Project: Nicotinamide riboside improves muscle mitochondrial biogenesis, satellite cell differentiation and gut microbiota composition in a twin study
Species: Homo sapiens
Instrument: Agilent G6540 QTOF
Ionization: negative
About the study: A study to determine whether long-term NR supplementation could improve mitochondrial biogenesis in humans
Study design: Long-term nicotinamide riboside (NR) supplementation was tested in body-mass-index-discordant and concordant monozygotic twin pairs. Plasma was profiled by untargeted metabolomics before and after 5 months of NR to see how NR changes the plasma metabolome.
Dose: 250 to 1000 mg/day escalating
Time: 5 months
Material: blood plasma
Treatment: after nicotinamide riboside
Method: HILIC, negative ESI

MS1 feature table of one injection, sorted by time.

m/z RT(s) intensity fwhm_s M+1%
386.991 649 8.7e2 8 -
498.997 650 9.2e2 47 -
410.991 650 8.1e2 9 -
456.989 651 9.7e2 23 -
442.990 651 8.6e2 7 -
420.997 651 8.4e2 7 -
364.990 651 8.3e2 8 -
294.985 651 1.2e3 68 -
462.993 651 1.0e3 6 -
356.992 652 1.0e3 5 -
708.995 652 7.9e2 21 -
602.997 653 8.8e2 11 -
741.001 653 8.7e2 9 -
416.997 653 8.5e2 13 -
168.990 653 8.3e2 4 -
609.004 653 8.3e2 9 -
568.998 653 8.2e2 10 -
400.993 653 1.1e3 21 -
372.994 653 1.1e3 7 -
649.005 653 8.9e2 4 -
338.991 654 1.2e3 4 -
468.993 654 1.2e3 7 -
450.996 654 1.1e3 14 -
598.995 654 9.7e2 14 -
446.990 654 8.6e2 4 -
833.008 654 8.2e2 12 -
771.009 654 8.0e2 10 -
424.988 654 1.2e3 2 -
344.990 654 1.1e3 9 -
230.989 654 1.0e3 10 -
703.003 654 9.4e2 9 -
488.995 654 9.1e2 12 -
364.996 654 8.6e2 4 -
692.998 654 7.9e2 14 -
547.000 655 1.0e3 10 -
382.994 655 9.5e2 15 -
582.997 655 8.4e2 10 -
579.003 656 1.1e3 12 -
346.996 656 1.0e3 14 -
592.994 656 9.8e2 10 -
342.989 656 9.5e2 17 -
558.992 656 9.5e2 8 -
660.997 656 9.3e2 19 -
704.995 656 9.0e2 5 -
727.002 656 8.6e2 21 -
801.000 656 8.2e2 7 -
484.998 656 1.2e3 18 -
632.998 656 1.2e3 13 -
436.994 656 1.0e3 18 -
410.997 656 1.0e3 7 -
544.989 656 9.7e2 14 -
537.002 656 9.4e2 10 -
370.997 656 9.4e2 8 -
687.003 656 9.4e2 9 -
571.001 656 9.3e2 12 -
432.993 657 1.1e3 7 -
420.993 657 1.0e3 5 -
557.002 657 9.7e2 10 -
749.002 657 9.5e2 12 -
534.997 657 9.5e2 17 -
464.997 657 9.5e2 14 -
224.997 657 8.3e2 7 -
304.997 657 8.1e2 12 -
753.005 657 8.0e2 3 -
454.998 658 1.2e3 17 -
683.009 658 1.0e3 12 -
352.995 658 9.5e2 7 -
546.993 658 9.3e2 4 -
945.008 658 8.1e2 6 -
424.998 658 7.9e2 4 -
682.997 659 1.1e3 22 -
620.997 659 1.1e3 24 -
388.995 659 9.5e2 13 -
444.990 659 1.2e3 10 -
516.993 659 1.1e3 7 -
307.000 659 1.1e3 17 -
549.000 659 1.1e3 23 -
565.002 659 1.1e3 10 -
619.002 659 1.0e3 21 -
622.994 659 1.0e3 4 -
113.989 659 9.5e2 33 -
615.003 659 9.5e2 2 -
236.980 659 9.2e2 7 -
733.000 659 8.8e2 22 -
707.003 659 8.2e2 10 -
360.992 660 1.1e3 17 -
516.999 660 1.1e3 23 -
528.997 660 9.8e2 31 -
704.995 660 9.4e2 6 -
336.993 661 1.3e3 26 -
328.989 661 9.4e2 7 -
380.994 661 9.2e2 6 -
310.993 661 8.0e2 13 -
875.003 661 8.0e2 12 -
626.998 661 1.1e3 17 -
438.997 661 1.0e3 28 -
515.000 661 9.7e2 6 -
442.995 662 1.2e3 15 -
292.987 662 1.1e3 22 -
430.997 662 1.1e3 12 -
246.999 662 1.0e3 13 -
767.002 662 1.0e3 44 -
656.994 662 9.8e2 14 -
775.001 662 8.7e2 16 -
763.006 662 8.7e2 17 -
404.998 662 1.1e3 33 -
547.003 662 1.1e3 4 -
370.993 662 1.0e3 6 -
757.003 662 1.0e3 34 -
752.996 662 9.6e2 6 -
480.996 662 9.4e2 7 -
609.003 662 8.4e2 12 -
422.998 663 1.2e3 19 -
428.994 663 1.2e3 26 -
354.992 663 1.2e3 9 -
416.995 663 1.1e3 12 -
518.999 663 1.1e3 27 -
778.998 663 1.1e3 19 -
446.992 663 9.4e2 6 -
751.007 663 9.3e2 17 -
647.006 663 9.0e2 4 -
278.991 663 8.9e2 10 -
735.002 663 8.9e2 20 -
915.006 663 8.1e2 31 -
866.998 663 8.1e2 12 -
592.996 664 1.2e3 29 -
669.001 664 1.2e3 40 -
424.993 664 1.2e3 21 -
570.993 664 9.4e2 6 -
847.008 664 8.5e2 6 -
797.001 664 8.4e2 23 -
781.001 664 8.3e2 20 -
574.995 664 1.2e3 11 -
338.992 664 1.2e3 7 -
336.989 664 1.0e3 7 -
352.995 664 1.0e3 8 -
331.001 664 9.5e2 6 -
240.991 664 9.2e2 13 -
320.996 664 9.1e2 25 -
238.996 664 8.8e2 23 -
316.989 665 1.3e3 15 -
593.005 665 1.2e3 6 -
510.998 665 1.2e3 19 -
444.996 665 1.1e3 6 -
703.004 665 1.0e3 21 -
740.995 665 9.9e2 12 -
332.993 665 9.7e2 4 -
306.993 665 9.5e2 9 -
552.994 665 1.2e3 7 -
653.000 665 1.1e3 23 -
661.005 665 9.7e2 7 -
961.002 665 8.2e2 4 -
514.998 666 1.2e3 19 -
679.011 666 1.2e3 6 -
907.018 666 8.1e2 7 -
877.004 666 8.1e2 18 -
490.996 667 1.3e3 31 -
528.995 667 1.2e3 6 -
739.002 667 1.1e3 46 -
614.995 667 1.1e3 9 -
731.007 667 9.2e2 14 -
190.994 667 8.6e2 19 -
935.005 667 8.3e2 33 -
200.998 667 8.1e2 6 -
312.991 667 1.2e3 19 -
532.994 667 1.1e3 16 -
645.000 667 1.1e3 20 -
670.999 667 1.1e3 35 -
646.995 667 1.0e3 5 -
286.991 667 9.8e2 13 -
801.008 667 8.7e2 12 -
851.005 667 8.6e2 21 -
875.012 667 8.3e2 6 -
398.993 668 1.2e3 10 -
791.006 668 1.1e3 42 -
787.002 668 9.6e2 45 -
771.005 668 8.6e2 23 -
913.008 668 8.1e2 22 -
564.995 668 1.2e3 13 -
487.002 668 1.1e3 4 -
775.009 668 1.1e3 19 -
526.999 668 1.1e3 20 -
266.990 668 1.0e3 11 -
723.001 668 1.0e3 36 -
697.007 668 9.5e2 11 -
869.002 668 9.2e2 23 -
857.005 668 8.7e2 21 -
855.000 668 8.1e2 6 -
256.988 669 1.2e3 13 -
372.993 669 1.2e3 3 -
569.004 669 1.1e3 8 -
716.999 669 1.0e3 17 -
951.015 669 1.0e3 12 -
460.993 669 1.0e3 15 -
811.004 669 1.0e3 16 -
817.004 669 9.0e2 59 -
625.006 669 8.9e2 6 -
386.992 670 1.2e3 17 -
446.998 670 1.1e3 17 -
613.000 670 1.1e3 30 -
